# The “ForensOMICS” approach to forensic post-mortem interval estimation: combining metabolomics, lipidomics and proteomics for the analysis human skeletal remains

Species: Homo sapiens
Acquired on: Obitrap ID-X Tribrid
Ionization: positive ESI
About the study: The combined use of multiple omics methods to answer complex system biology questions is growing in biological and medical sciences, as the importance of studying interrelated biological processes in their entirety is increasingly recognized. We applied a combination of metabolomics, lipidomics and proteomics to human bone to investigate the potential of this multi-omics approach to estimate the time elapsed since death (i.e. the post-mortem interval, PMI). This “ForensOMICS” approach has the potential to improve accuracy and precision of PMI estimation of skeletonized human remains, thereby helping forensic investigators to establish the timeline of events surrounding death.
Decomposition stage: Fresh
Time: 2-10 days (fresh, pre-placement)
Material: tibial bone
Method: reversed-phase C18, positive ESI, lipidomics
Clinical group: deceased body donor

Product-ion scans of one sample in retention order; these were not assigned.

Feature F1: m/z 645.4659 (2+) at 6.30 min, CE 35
{"MZ": [133.086, 173.461, 177.112, 221.138, 357.336, 313.310, 627.590, 576.508, 131.070, 243.154],
 "y": [100.0, 91.6, 64.0, 37.3, 18.1, 15.8, 14.1, 11.7, 11.1, 10.9]}

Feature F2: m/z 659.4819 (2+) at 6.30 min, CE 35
{"MZ": [173.459, 133.086, 177.112, 221.138, 341.341, 438.474, 353.215, 243.152, 187.341, 364.407],
 "y": [100.0, 78.7, 26.3, 23.5, 13.9, 11.0, 10.8, 10.4, 10.0, 9.9]}

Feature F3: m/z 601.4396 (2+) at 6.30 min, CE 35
{"MZ": [173.461, 133.086, 177.112, 221.138, 199.125, 357.336, 117.091, 548.474, 265.164, 416.258],
 "y": [100.0, 86.6, 36.7, 24.0, 21.7, 19.8, 16.3, 15.8, 15.2, 13.6]}

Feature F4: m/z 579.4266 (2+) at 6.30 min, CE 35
{"MZ": [133.086, 173.462, 177.112, 147.356, 147.364, 199.125, 482.792, 147.375, 147.344, 824.288],
 "y": [100.0, 86.0, 38.6, 33.2, 23.7, 23.0, 15.8, 15.0, 14.6, 13.8]}

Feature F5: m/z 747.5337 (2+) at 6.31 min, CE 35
{"MZ": [133.086, 177.112, 173.463, 221.138, 199.125, 353.217, 341.342, 173.453, 131.070, 385.369],
 "y": [100.0, 50.0, 30.8, 26.9, 15.5, 12.7, 12.7, 9.6, 9.3, 9.2]}

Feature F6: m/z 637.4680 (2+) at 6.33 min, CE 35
{"MZ": [133.086, 173.458, 177.112, 117.091, 341.341, 199.125, 221.139, 629.461, 784.484, 993.753],
 "y": [100.0, 98.6, 32.8, 14.3, 10.2, 10.2, 10.2, 10.0, 9.8, 9.4]}

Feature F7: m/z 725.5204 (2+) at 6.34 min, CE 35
{"MZ": [133.086, 177.112, 666.483, 542.490, 173.459, 221.138, 341.341, 1212.878, 199.125, 147.361],
 "y": [100.0, 56.6, 33.9, 32.2, 31.9, 28.8, 14.8, 12.3, 12.0, 11.5]}

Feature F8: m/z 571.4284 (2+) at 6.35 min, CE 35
{"MZ": [133.086, 173.464, 177.112, 173.454, 221.138, 554.436, 199.126, 904.696, 679.413, 723.441],
 "y": [100.0, 56.8, 35.0, 32.9, 23.5, 17.5, 11.0, 9.7, 8.7, 8.1]}

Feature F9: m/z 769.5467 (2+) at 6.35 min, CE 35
{"MZ": [133.086, 173.462, 177.112, 221.138, 769.550, 147.360, 147.350, 385.369, 147.340, 353.218],
 "y": [100.0, 51.9, 48.3, 36.5, 30.1, 25.5, 17.8, 17.2, 16.1, 13.7]}

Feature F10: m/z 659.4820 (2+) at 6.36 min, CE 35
{"MZ": [133.086, 173.458, 177.112, 221.138, 117.091, 199.126, 740.463, 321.240, 1036.763, 1080.791],
 "y": [100.0, 94.7, 56.1, 38.3, 15.6, 15.2, 14.4, 13.5, 13.3, 11.8]}

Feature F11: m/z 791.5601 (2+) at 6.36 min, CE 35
{"MZ": [133.086, 177.112, 173.464, 221.138, 173.455, 341.342, 661.465, 265.165, 309.190, 1257.905],
 "y": [100.0, 45.0, 37.5, 34.0, 30.0, 19.6, 16.5, 12.8, 11.7, 10.5]}

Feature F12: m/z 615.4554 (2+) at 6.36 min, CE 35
{"MZ": [133.086, 177.112, 173.456, 221.138, 173.466, 598.461, 784.488, 199.125, 117.091, 385.369],
 "y": [100.0, 53.5, 52.7, 28.8, 20.2, 19.3, 17.2, 15.3, 13.9, 13.9]}

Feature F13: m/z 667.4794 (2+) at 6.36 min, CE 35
{"MZ": [133.086, 177.112, 173.463, 221.138, 147.354, 173.454, 313.311, 243.152, 131.070, 147.344],
 "y": [100.0, 51.2, 38.5, 30.9, 24.4, 18.6, 18.3, 12.5, 12.3, 11.9]}

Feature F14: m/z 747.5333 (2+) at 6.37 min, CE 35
{"MZ": [173.460, 133.086, 177.112, 221.138, 739.515, 730.540, 341.341, 377.810, 265.164, 229.652],
 "y": [100.0, 72.3, 36.7, 20.1, 12.6, 11.9, 11.7, 10.3, 10.2, 9.7]}

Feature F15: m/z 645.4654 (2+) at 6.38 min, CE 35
{"MZ": [173.460, 133.086, 177.112, 568.164, 221.139, 375.429, 408.862, 477.845, 363.636, 221.184],
 "y": [100.0, 58.0, 26.4, 9.9, 9.8, 9.0, 8.3, 7.9, 7.8, 7.6]}

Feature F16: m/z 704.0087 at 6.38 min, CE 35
{"MZ": [184.075, 86.097, 125.001],
 "y": [100.0, 8.5, 6.9]}

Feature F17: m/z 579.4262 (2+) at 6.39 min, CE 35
{"MZ": [173.460, 133.086, 177.112, 221.138, 117.091, 570.912, 239.149, 309.192, 571.418, 199.126],
 "y": [100.0, 78.2, 45.3, 28.5, 12.2, 10.4, 10.2, 9.9, 9.6, 9.4]}

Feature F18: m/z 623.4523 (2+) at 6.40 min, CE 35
{"MZ": [133.086, 173.458, 177.112, 221.138, 147.355, 147.375, 147.365, 117.091, 199.125, 313.310],
 "y": [100.0, 91.0, 56.5, 40.1, 39.2, 22.6, 21.9, 19.9, 19.8, 18.0]}

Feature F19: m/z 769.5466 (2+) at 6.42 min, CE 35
{"MZ": [173.456, 133.086, 173.466, 769.548, 177.112, 265.164, 341.342, 221.138, 681.516, 761.038],
 "y": [100.0, 97.3, 46.7, 46.1, 42.7, 19.7, 18.0, 16.6, 14.6, 14.0]}

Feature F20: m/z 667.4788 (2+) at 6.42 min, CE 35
{"MZ": [173.460, 133.086, 177.112, 221.139, 313.310, 872.540, 667.477, 309.190, 1141.830, 768.469],
 "y": [100.0, 86.1, 59.7, 28.6, 19.5, 17.7, 15.7, 14.6, 11.3, 11.2]}

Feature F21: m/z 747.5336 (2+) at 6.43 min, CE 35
{"MZ": [173.457, 133.086, 177.112, 221.138, 184.073, 134.089, 341.341, 309.192, 199.126, 333.488],
 "y": [100.0, 93.1, 36.5, 26.0, 13.2, 11.0, 10.9, 10.9, 10.8, 10.2]}

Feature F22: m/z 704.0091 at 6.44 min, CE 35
{"MZ": [184.075, 86.097, 125.001],
 "y": [100.0, 12.9, 11.2]}

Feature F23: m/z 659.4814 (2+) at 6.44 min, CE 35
{"MZ": [133.086, 177.112, 173.464, 147.357, 221.138, 173.454, 147.347, 147.366, 309.189, 117.091],
 "y": [100.0, 78.2, 57.2, 42.0, 40.9, 32.4, 20.1, 18.4, 18.0, 17.6]}

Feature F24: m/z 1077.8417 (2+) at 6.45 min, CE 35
{"MZ": [725.557, 726.560, 542.491, 666.483, 543.494, 667.486, 1429.126, 727.563, 1428.124, 1430.126],
 "y": [100.0, 76.7, 68.0, 64.7, 37.5, 37.1, 25.4, 15.2, 12.3, 11.8]}

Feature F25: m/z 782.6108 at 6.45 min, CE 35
{"MZ": [184.073, 125.000, 86.096],
 "y": [100.0, 6.5, 6.1]}

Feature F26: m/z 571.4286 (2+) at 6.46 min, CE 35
{"MZ": [133.086, 173.457, 177.112, 221.138, 554.435, 428.262, 199.125, 341.342, 696.437, 385.370],
 "y": [100.0, 46.2, 46.1, 31.7, 26.0, 15.4, 13.9, 13.5, 11.8, 10.2]}

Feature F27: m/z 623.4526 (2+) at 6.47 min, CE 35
{"MZ": [133.086, 177.112, 173.456, 221.138, 147.355, 117.091, 313.310, 357.337, 784.487, 614.938],
 "y": [100.0, 41.5, 24.0, 22.9, 15.9, 15.0, 12.7, 12.1, 11.7, 9.2]}

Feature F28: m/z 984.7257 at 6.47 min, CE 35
{"MZ": [984.718, 277.216, 575.505, 467.372, 289.179, 109.101, 506.133, 615.496, 565.492, 367.184],
 "y": [100.0, 6.3, 5.6, 5.3, 5.1, 5.0, 4.9, 4.8, 4.7, 4.6]}

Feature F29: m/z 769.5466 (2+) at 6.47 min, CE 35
{"MZ": [173.462, 133.086, 177.112, 173.453, 769.551, 592.502, 454.361, 628.606, 1401.532, 289.864],
 "y": [100.0, 46.2, 30.5, 19.5, 19.0, 16.0, 13.7, 11.4, 11.4, 10.2]}

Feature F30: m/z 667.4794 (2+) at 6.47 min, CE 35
{"MZ": [173.461, 133.086, 177.112, 221.138, 313.310, 667.480, 341.776, 357.336, 658.965, 1097.802],
 "y": [100.0, 80.5, 52.1, 25.9, 15.8, 15.5, 14.9, 13.8, 12.8, 12.2]}

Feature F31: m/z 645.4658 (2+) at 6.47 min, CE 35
{"MZ": [173.461, 133.086, 177.112, 221.138, 313.309, 134.089, 243.151, 189.178, 397.243, 335.705],
 "y": [100.0, 81.0, 41.3, 25.3, 21.6, 11.3, 9.6, 9.0, 9.0, 8.9]}

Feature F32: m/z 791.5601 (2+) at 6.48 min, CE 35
{"MZ": [133.086, 173.461, 147.359, 177.112, 147.349, 830.032, 147.340, 147.370, 1201.662, 221.138],
 "y": [100.0, 99.3, 40.9, 38.5, 25.9, 19.2, 17.9, 17.0, 15.7, 15.5]}

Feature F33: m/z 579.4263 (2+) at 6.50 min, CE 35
{"MZ": [133.086, 173.460, 177.112, 147.360, 221.138, 147.350, 147.380, 147.370, 833.635, 147.340],
 "y": [100.0, 63.6, 56.4, 25.4, 21.3, 12.7, 11.9, 11.6, 11.4, 11.0]}

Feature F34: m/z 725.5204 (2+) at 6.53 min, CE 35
{"MZ": [542.491, 666.483, 133.086, 173.457, 177.112, 146.982, 173.466, 543.495, 667.482, 221.138],
 "y": [100.0, 75.5, 65.3, 56.7, 38.1, 15.4, 13.7, 12.7, 11.8, 9.0]}

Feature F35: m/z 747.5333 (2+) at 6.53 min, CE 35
{"MZ": [133.086, 173.456, 177.112, 173.465, 221.138, 385.369, 341.341, 960.595, 131.070, 916.565],
 "y": [100.0, 62.2, 61.5, 35.3, 33.4, 19.4, 17.3, 12.3, 12.0, 11.9]}

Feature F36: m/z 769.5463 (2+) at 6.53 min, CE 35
{"MZ": [173.463, 133.086, 173.454, 177.112, 221.138, 455.374, 575.505, 761.038, 496.372, 341.342],
 "y": [100.0, 99.2, 44.9, 40.5, 21.6, 18.9, 17.8, 15.1, 14.1, 13.5]}

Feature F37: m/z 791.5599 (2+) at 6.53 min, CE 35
{"MZ": [173.456, 133.086, 177.112, 173.466, 221.138, 213.476, 625.191, 385.367, 341.341, 1230.525],
 "y": [100.0, 99.3, 65.7, 35.7, 22.4, 19.4, 19.1, 18.1, 17.3, 16.8]}

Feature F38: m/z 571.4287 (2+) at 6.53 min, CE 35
{"MZ": [133.086, 177.112, 221.138, 173.464, 199.125, 173.455, 147.356, 554.435, 117.091, 652.410],
 "y": [100.0, 48.3, 26.7, 24.5, 24.0, 21.1, 21.0, 19.3, 15.9, 11.6]}

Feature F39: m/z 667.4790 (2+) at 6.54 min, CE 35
{"MZ": [173.457, 133.086, 177.112, 221.138, 173.467, 313.310, 199.125, 1096.794, 309.190, 872.545],
 "y": [100.0, 100.0, 73.2, 34.6, 23.7, 18.0, 16.5, 12.2, 11.7, 10.6]}

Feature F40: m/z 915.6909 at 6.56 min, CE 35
{"MZ": [915.689, 111.092, 827.603, 813.590, 659.451, 351.216, 629.481, 841.608, 602.451, 133.086],
 "y": [100.0, 4.3, 4.0, 3.6, 3.6, 2.5, 2.4, 2.4, 2.4, 2.2]}

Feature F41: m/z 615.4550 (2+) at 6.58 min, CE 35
{"MZ": [133.086, 177.112, 173.464, 173.455, 221.138, 117.091, 265.164, 598.458, 341.342, 309.191],
 "y": [100.0, 44.7, 30.2, 26.4, 18.7, 15.6, 11.4, 11.3, 10.1, 9.6]}

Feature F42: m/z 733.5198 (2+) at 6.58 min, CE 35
{"MZ": [184.073, 185.077, 133.086, 173.457, 177.112, 221.138, 147.363, 125.000],
 "y": [100.0, 16.7, 15.2, 7.0, 6.9, 5.1, 3.9, 3.5]}

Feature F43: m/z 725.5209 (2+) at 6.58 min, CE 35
{"MZ": [133.086, 177.112, 173.463, 221.138, 666.482, 341.342, 542.490, 353.217, 199.125, 265.165],
 "y": [100.0, 64.4, 59.7, 48.5, 28.3, 24.5, 23.7, 22.0, 22.0, 17.5]}

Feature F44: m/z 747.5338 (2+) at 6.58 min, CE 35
{"MZ": [133.086, 173.460, 177.112, 221.138, 341.342, 308.295, 309.298, 309.191, 739.519, 1124.829],
 "y": [100.0, 65.6, 61.8, 35.8, 19.6, 18.8, 14.3, 14.1, 13.8, 11.9]}

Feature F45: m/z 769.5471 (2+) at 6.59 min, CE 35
{"MZ": [133.086, 173.461, 177.112, 221.138, 769.550, 341.342, 385.369, 243.152, 761.530, 592.501],
 "y": [100.0, 52.2, 50.9, 28.3, 28.0, 20.0, 19.8, 12.5, 12.5, 12.4]}

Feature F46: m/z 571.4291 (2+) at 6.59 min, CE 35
{"MZ": [133.086, 177.112, 221.138, 554.435, 173.463, 371.228, 147.354, 117.091, 372.232, 635.385],
 "y": [100.0, 50.4, 23.9, 23.0, 20.8, 13.8, 13.5, 13.3, 13.1, 12.7]}

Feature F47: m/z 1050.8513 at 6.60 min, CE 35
{"MZ": [615.499, 391.377, 533.423, 558.154, 284.153, 198.826, 219.249, 161.132, 167.154, 115.068],
 "y": [100.0, 63.0, 62.8, 60.6, 53.8, 50.7, 47.3, 46.8, 43.9, 29.7]}

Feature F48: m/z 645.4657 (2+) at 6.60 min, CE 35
{"MZ": [133.086, 173.460, 177.112, 221.138, 117.091, 1008.740, 353.216, 313.310, 265.165, 740.459],
 "y": [100.0, 81.9, 57.5, 37.4, 20.4, 15.1, 13.8, 11.9, 11.1, 10.3]}

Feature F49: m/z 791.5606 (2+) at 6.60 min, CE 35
{"MZ": [133.086, 173.463, 177.112, 221.138, 341.342, 783.548, 385.369, 199.125, 173.453, 774.572],
 "y": [100.0, 52.4, 48.3, 28.1, 13.9, 12.8, 12.8, 10.3, 10.1, 9.4]}

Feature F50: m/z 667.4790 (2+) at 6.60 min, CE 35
{"MZ": [133.086, 177.112, 221.138, 173.458, 313.310, 357.337, 283.175, 309.191, 872.539, 265.165],
 "y": [100.0, 41.3, 29.4, 22.0, 13.0, 10.2, 6.9, 6.8, 6.8, 6.3]}

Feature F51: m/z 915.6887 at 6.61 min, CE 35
{"MZ": [915.689, 855.625, 293.211, 659.447, 111.091, 687.479, 813.586, 799.569, 827.595, 95.085],
 "y": [100.0, 5.1, 5.0, 4.2, 4.1, 3.9, 3.7, 3.6, 3.4, 2.7]}

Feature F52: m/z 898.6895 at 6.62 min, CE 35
{"MZ": [898.681, 109.101, 495.370, 95.085, 628.461, 121.101, 707.270, 289.731, 186.016, 161.143],
 "y": [100.0, 5.7, 5.2, 4.8, 4.4, 3.7, 3.6, 3.1, 3.0, 2.6]}

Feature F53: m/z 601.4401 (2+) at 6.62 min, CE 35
{"MZ": [133.086, 177.112, 221.138, 173.458, 199.125, 313.311, 117.091, 265.165, 872.543, 416.258],
 "y": [100.0, 39.5, 28.4, 24.1, 12.3, 10.9, 10.7, 9.3, 9.1, 8.7]}

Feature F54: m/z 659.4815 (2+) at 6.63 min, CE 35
{"MZ": [133.086, 173.457, 177.112, 173.466, 221.138, 117.091, 353.218, 213.963, 350.078, 639.096],
 "y": [100.0, 55.1, 39.5, 19.4, 17.9, 16.0, 8.1, 7.1, 6.4, 6.2]}

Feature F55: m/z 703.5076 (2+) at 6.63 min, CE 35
{"MZ": [184.073, 133.086, 177.112, 173.464, 173.454, 125.000, 341.342, 199.126],
 "y": [100.0, 20.0, 11.0, 10.4, 4.8, 3.7, 3.2, 3.1]}

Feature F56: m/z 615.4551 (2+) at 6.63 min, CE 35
{"MZ": [133.086, 177.112, 221.138, 173.465, 173.455, 199.125, 598.459, 341.341, 117.091, 767.463],
 "y": [100.0, 49.3, 29.3, 28.1, 26.8, 20.3, 19.6, 14.9, 13.6, 13.6]}

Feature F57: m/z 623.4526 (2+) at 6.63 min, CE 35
{"MZ": [133.086, 177.112, 221.138, 173.456, 147.359, 199.125, 117.091, 740.460, 173.465, 313.310],
 "y": [100.0, 53.9, 34.9, 33.6, 21.1, 19.9, 13.8, 12.8, 12.7, 11.5]}

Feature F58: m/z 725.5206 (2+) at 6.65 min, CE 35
{"MZ": [133.086, 177.112, 221.138, 173.463, 199.125, 385.368, 341.342, 1213.869, 131.070, 147.363],
 "y": [100.0, 46.0, 24.5, 18.2, 12.7, 11.8, 10.9, 8.7, 8.3, 8.2]}

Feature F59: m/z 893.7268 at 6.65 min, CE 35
{"MZ": [583.433, 277.216, 822.674, 95.085, 840.675, 805.566, 133.086, 590.485, 109.101, 889.374],
 "y": [100.0, 94.8, 82.3, 79.9, 78.0, 77.6, 77.3, 76.1, 65.5, 60.2]}

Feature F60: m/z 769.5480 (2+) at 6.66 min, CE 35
{"MZ": [133.086, 177.112, 173.464, 221.138, 769.549, 173.454, 341.342, 454.360, 478.360, 353.217],
 "y": [100.0, 49.6, 39.3, 33.0, 31.8, 31.3, 15.8, 14.1, 13.8, 13.3]}

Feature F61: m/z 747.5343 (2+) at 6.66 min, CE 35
{"MZ": [133.086, 177.112, 173.457, 221.138, 747.538, 385.368, 173.466, 341.341, 739.525, 131.070],
 "y": [100.0, 49.4, 43.5, 23.1, 16.9, 13.0, 12.9, 9.7, 8.9, 8.7]}

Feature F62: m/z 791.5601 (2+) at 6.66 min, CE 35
{"MZ": [133.086, 177.112, 173.464, 221.138, 173.454, 147.362, 385.369, 341.341, 147.352, 377.807],
 "y": [100.0, 48.3, 24.8, 18.5, 16.9, 15.7, 13.7, 13.6, 11.2, 10.5]}

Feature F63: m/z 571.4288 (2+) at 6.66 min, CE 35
{"MZ": [133.086, 173.462, 177.112, 554.433, 221.138, 117.091, 243.151, 199.125, 428.264, 696.435],
 "y": [100.0, 51.7, 45.0, 18.0, 16.6, 11.7, 11.5, 11.3, 11.0, 10.8]}

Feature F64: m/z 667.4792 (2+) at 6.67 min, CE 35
{"MZ": [133.086, 173.459, 177.112, 221.138, 313.310, 131.070, 199.126, 357.336, 309.191, 243.151],
 "y": [100.0, 74.7, 51.1, 24.9, 17.7, 13.0, 12.8, 12.0, 9.4, 9.3]}

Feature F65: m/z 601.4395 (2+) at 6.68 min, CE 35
{"MZ": [133.086, 173.460, 177.112, 221.138, 313.309, 199.125, 117.091, 767.464, 964.718, 309.191],
 "y": [100.0, 66.4, 55.2, 29.4, 10.5, 10.4, 10.2, 9.8, 9.7, 9.5]}

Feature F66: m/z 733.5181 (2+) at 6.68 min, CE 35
{"MZ": [184.073, 133.086, 177.112, 173.459, 221.138, 185.077, 313.311, 147.352, 283.176, 147.362],
 "y": [100.0, 59.5, 29.2, 20.4, 15.2, 13.9, 8.0, 7.7, 7.7, 7.3]}

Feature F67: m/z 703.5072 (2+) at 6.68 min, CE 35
{"MZ": [184.073, 133.086, 173.457, 177.112, 221.139, 125.000, 341.341],
 "y": [100.0, 30.4, 26.8, 14.9, 4.0, 3.8, 3.5]}

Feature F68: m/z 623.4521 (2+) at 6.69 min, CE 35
{"MZ": [173.460, 133.086, 177.112, 221.138, 313.309, 117.091, 357.335, 353.218, 199.125, 740.463],
 "y": [100.0, 74.2, 37.9, 13.1, 12.9, 12.5, 12.4, 10.8, 10.2, 10.2]}

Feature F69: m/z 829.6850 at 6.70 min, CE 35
{"MZ": [184.073, 713.495, 811.604, 515.371, 727.511, 541.385, 701.494, 531.364, 547.362, 587.390],
 "y": [100.0, 73.7, 14.9, 11.9, 11.7, 9.1, 8.2, 6.8, 6.7, 6.6]}

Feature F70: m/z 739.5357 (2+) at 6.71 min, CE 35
{"MZ": [384.335, 383.331, 173.464, 173.455, 133.086, 1434.008, 680.498, 385.338, 453.358, 1250.173],
 "y": [100.0, 85.9, 16.1, 15.6, 12.2, 6.2, 6.0, 5.5, 4.2, 3.4]}

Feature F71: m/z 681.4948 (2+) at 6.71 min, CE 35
{"MZ": [133.086, 173.460, 177.112, 618.518, 221.138, 199.125, 664.456, 1237.482, 341.343, 915.547],
 "y": [100.0, 72.5, 22.8, 17.7, 13.0, 8.8, 7.4, 6.9, 6.3, 6.2]}

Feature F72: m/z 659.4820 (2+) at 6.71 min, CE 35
{"MZ": [133.086, 177.112, 173.457, 147.356, 221.138, 173.466, 117.091, 341.342, 811.493, 1169.858],
 "y": [100.0, 32.9, 29.0, 17.0, 13.7, 12.0, 10.4, 9.5, 8.7, 7.9]}

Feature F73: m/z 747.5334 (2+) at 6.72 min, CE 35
{"MZ": [133.086, 173.462, 177.112, 221.138, 173.453, 534.817, 371.259, 312.136, 1394.454, 542.735],
 "y": [100.0, 99.6, 40.8, 17.6, 15.0, 10.5, 10.2, 9.9, 9.5, 9.4]}

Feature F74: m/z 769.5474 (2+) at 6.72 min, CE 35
{"MZ": [173.457, 133.086, 177.112, 221.138, 769.552, 453.358, 478.361, 173.467, 495.370, 1163.671],
 "y": [100.0, 95.6, 47.4, 29.7, 20.0, 16.7, 16.3, 14.9, 11.2, 10.8]}

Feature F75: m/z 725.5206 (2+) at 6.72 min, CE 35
{"MZ": [173.457, 133.086, 177.112, 221.138, 960.596, 199.126, 173.466, 1036.768, 341.342, 1212.871],
 "y": [100.0, 95.6, 46.3, 29.5, 14.5, 14.3, 13.5, 12.4, 12.4, 11.1]}

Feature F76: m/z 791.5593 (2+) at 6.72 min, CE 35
{"MZ": [133.086, 173.462, 177.112, 147.361, 221.138, 147.351, 341.341, 1563.306, 147.370, 147.340],
 "y": [100.0, 84.6, 49.4, 33.7, 24.5, 23.3, 16.1, 15.2, 14.6, 14.5]}

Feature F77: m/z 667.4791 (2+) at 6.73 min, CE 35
{"MZ": [133.086, 177.112, 173.459, 221.138, 313.311, 357.337, 147.353, 353.218, 147.363, 265.165],
 "y": [100.0, 54.6, 42.6, 26.5, 14.5, 14.2, 12.6, 11.8, 11.0, 9.9]}

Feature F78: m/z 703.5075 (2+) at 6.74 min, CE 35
{"MZ": [184.073, 133.086, 173.460, 177.112, 221.138, 703.514, 341.342, 694.993, 872.537, 1168.843],
 "y": [100.0, 54.8, 49.9, 26.0, 18.8, 13.6, 11.6, 10.2, 8.3, 8.2]}

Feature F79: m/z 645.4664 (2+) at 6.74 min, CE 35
{"MZ": [173.461, 133.086, 177.112, 221.139, 313.310, 227.236, 679.410, 372.004, 624.968, 268.483],
 "y": [100.0, 44.5, 17.1, 10.2, 8.7, 6.5, 6.4, 6.1, 5.8, 5.6]}

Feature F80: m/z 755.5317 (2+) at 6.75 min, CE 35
{"MZ": [133.086, 184.073, 173.456, 177.112, 221.138, 755.536, 173.466, 357.337, 265.165, 199.126],
 "y": [100.0, 56.0, 46.5, 45.0, 24.8, 18.0, 17.3, 13.4, 13.2, 12.4]}

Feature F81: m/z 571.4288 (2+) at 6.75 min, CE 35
{"MZ": [133.086, 177.112, 173.457, 147.353, 147.364, 221.138, 147.343, 173.466, 117.091, 147.373],
 "y": [100.0, 44.0, 40.8, 18.7, 18.1, 16.0, 11.0, 10.9, 8.6, 8.6]}

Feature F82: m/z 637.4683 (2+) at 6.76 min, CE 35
{"MZ": [133.086, 173.456, 177.112, 173.465, 221.138, 243.151, 117.091, 629.957, 1125.823, 1037.777],
 "y": [100.0, 85.0, 63.6, 46.3, 29.2, 16.2, 14.4, 14.3, 13.9, 13.7]}

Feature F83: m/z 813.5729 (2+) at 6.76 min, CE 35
{"MZ": [173.455, 173.465, 177.112, 493.388, 275.078, 221.138, 251.665, 199.125, 515.370, 307.078],
 "y": [100.0, 86.2, 45.7, 34.5, 25.8, 25.3, 23.2, 21.8, 21.2, 20.1]}

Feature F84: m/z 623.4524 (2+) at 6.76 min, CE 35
{"MZ": [173.460, 133.086, 177.112, 221.138, 117.091, 954.161, 318.087, 433.982, 295.257, 147.399],
 "y": [100.0, 73.5, 40.3, 20.0, 15.1, 11.7, 11.6, 11.0, 10.5, 10.2]}

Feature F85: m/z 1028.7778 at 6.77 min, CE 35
{"MZ": [1028.780, 746.530, 716.553, 656.493, 743.230, 866.401, 761.137, 757.676, 267.103, 901.789],
 "y": [100.0, 8.4, 5.7, 4.2, 4.1, 3.7, 3.7, 3.6, 3.5, 3.4]}

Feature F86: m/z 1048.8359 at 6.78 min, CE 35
{"MZ": [293.211, 631.491, 521.349, 643.451, 231.999, 327.153, 277.217, 275.200, 938.657, 246.850],
 "y": [100.0, 51.5, 37.3, 30.5, 30.0, 29.2, 26.0, 24.7, 24.1, 24.0]}

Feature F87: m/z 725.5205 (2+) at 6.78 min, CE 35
{"MZ": [133.086, 173.461, 177.112, 221.138, 341.342, 199.125, 1048.633, 243.151, 1004.619, 175.096],
 "y": [100.0, 72.5, 53.3, 29.4, 15.7, 13.0, 11.7, 11.6, 11.5, 9.6]}

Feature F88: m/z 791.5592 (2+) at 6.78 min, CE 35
{"MZ": [133.086, 173.458, 177.112, 341.341, 221.138, 774.563, 173.467, 1169.855, 199.125, 353.218],
 "y": [100.0, 93.0, 46.6, 17.9, 15.7, 13.6, 13.5, 12.3, 12.0, 11.3]}

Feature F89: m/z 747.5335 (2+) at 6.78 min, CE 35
{"MZ": [133.086, 173.464, 177.112, 173.454, 221.139, 747.541, 341.342, 199.125, 309.190, 385.369],
 "y": [100.0, 66.0, 50.6, 29.6, 26.1, 25.8, 25.8, 15.7, 15.6, 13.1]}

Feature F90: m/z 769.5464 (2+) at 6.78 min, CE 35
{"MZ": [173.461, 133.086, 177.112, 221.138, 243.151, 341.342, 454.360, 470.318, 769.551, 1169.852],
 "y": [100.0, 81.2, 51.1, 24.4, 18.7, 16.1, 14.1, 12.7, 12.3, 12.2]}

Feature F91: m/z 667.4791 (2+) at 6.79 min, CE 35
{"MZ": [133.086, 173.458, 177.112, 147.357, 221.138, 199.125, 147.367, 1141.824, 313.310, 1184.840],
 "y": [100.0, 59.2, 47.2, 30.2, 22.0, 15.8, 14.9, 14.8, 14.6, 14.3]}

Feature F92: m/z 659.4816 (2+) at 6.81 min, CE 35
{"MZ": [133.086, 173.463, 177.112, 173.454, 221.138, 341.341, 117.091, 199.125, 828.510, 767.462],
 "y": [100.0, 52.9, 41.3, 16.9, 14.3, 11.9, 11.6, 10.1, 10.1, 9.9]}

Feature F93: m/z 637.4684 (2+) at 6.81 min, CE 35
{"MZ": [133.086, 173.462, 177.112, 221.138, 341.342, 117.091, 385.368, 173.453, 199.125, 992.741],
 "y": [100.0, 57.2, 53.7, 29.3, 16.5, 16.5, 12.9, 11.6, 11.5, 11.2]}

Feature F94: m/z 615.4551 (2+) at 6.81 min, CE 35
{"MZ": [173.460, 133.086, 177.112, 221.138, 607.443, 341.342, 243.151, 784.484, 598.461, 828.512],
 "y": [100.0, 88.0, 52.1, 39.6, 16.8, 15.2, 14.5, 12.7, 12.3, 12.2]}

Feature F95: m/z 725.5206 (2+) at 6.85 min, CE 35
{"MZ": [173.460, 133.086, 177.112, 221.138, 341.341, 419.659, 309.193, 199.125, 265.165, 403.187],
 "y": [100.0, 66.3, 30.0, 13.6, 10.6, 8.9, 8.5, 7.5, 7.4, 7.3]}

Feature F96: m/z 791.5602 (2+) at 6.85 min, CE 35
{"MZ": [173.458, 133.086, 177.112, 221.138, 783.550, 341.341, 397.244, 682.441, 1213.873, 309.191],
 "y": [100.0, 69.8, 39.6, 26.1, 13.2, 12.7, 12.6, 12.0, 10.9, 9.9]}

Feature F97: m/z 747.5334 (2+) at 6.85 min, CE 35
{"MZ": [173.458, 133.086, 177.112, 221.138, 1213.871, 199.125, 961.602, 341.341, 321.353, 353.219],
 "y": [100.0, 63.8, 41.7, 34.8, 14.3, 13.2, 10.9, 10.5, 10.1, 9.8]}

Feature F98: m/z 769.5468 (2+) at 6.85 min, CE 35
{"MZ": [133.086, 173.461, 177.112, 147.358, 769.554, 221.138, 147.368, 147.348, 1063.326, 1454.833],
 "y": [100.0, 74.9, 46.9, 32.6, 22.5, 22.0, 22.0, 15.6, 14.1, 12.6]}

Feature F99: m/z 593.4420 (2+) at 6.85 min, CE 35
{"MZ": [133.086, 173.463, 177.112, 173.454, 221.138, 992.744, 740.462, 117.091, 353.218, 829.523],
 "y": [100.0, 65.8, 45.7, 27.8, 15.6, 10.9, 10.3, 8.9, 8.8, 7.5]}

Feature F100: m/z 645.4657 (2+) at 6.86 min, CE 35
{"MZ": [133.086, 177.112, 173.463, 221.138, 117.091, 313.310, 173.454, 1053.772, 696.437, 740.464],
 "y": [100.0, 51.4, 40.1, 24.6, 19.8, 12.5, 12.0, 10.0, 8.7, 8.6]}
